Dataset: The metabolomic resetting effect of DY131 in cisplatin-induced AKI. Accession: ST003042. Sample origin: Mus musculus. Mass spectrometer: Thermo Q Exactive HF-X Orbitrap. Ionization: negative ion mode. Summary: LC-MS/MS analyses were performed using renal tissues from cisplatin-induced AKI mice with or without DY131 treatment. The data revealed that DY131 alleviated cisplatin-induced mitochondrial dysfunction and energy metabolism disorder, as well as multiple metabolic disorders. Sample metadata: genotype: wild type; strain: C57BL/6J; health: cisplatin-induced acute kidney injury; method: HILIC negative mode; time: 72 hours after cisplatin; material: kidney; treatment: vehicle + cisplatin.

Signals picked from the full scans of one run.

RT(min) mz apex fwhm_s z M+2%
8.49 280.236 1.8e4 7 - -
8.49 241.216 1.1e4 8 - -
8.51 274.140 3.9e4 4 - -
8.51 145.049 3.4e4 49 - -
8.51 268.970 3.1e4 3 - -
8.51 311.856 1.1e4 8 - -
8.52 258.985 1.3e5 4 - -
8.52 353.002 1.3e5 4 - -
8.52 377.014 7.4e4 4 - -
8.52 169.086 1.5e4 7 - -
8.52 303.233 8.8e3 7 - -
8.54 199.133 1.5e4 28 - -
8.54 269.212 1.4e4 9 - -
8.55 462.067 4.5e4 4 - -
8.55 104.034 1.4e4 8 - -
8.57 476.044 1.5e5 4 - -
8.57 240.870 1.1e4 15 - -
8.58 202.025 1.8e4 24 - -
8.58 153.029 1.5e4 17 - -
8.58 220.939 1.3e4 10 - -
8.60 432.017 6.3e4 4 - -
8.60 426.022 3.5e4 17 - -
8.60 146.045 3.3e4 5 - -
8.60 209.975 1.5e4 24 - -
8.62 414.008 1.5e5 4 - -
8.62 400.028 8.6e4 4 - -
8.62 325.992 5.7e4 5 - -
8.62 455.996 1.9e4 9 - -
8.62 330.000 1.8e4 16 - -
8.63 240.975 4.4e4 6 - -
8.63 392.073 3.5e4 6 - -
8.63 195.905 3.2e4 6 - -
8.63 197.894 2.7e4 22 - -
8.68 176.034 4.3e4 43 - -
8.68 159.065 2.9e4 38 - -
8.68 292.923 1.6e4 12 - -
8.70 186.964 9.0e4 49 - -
8.70 182.996 1.8e4 15 - -
8.70 290.946 1.7e4 10 - -
8.71 278.949 1.0e4 5 - -
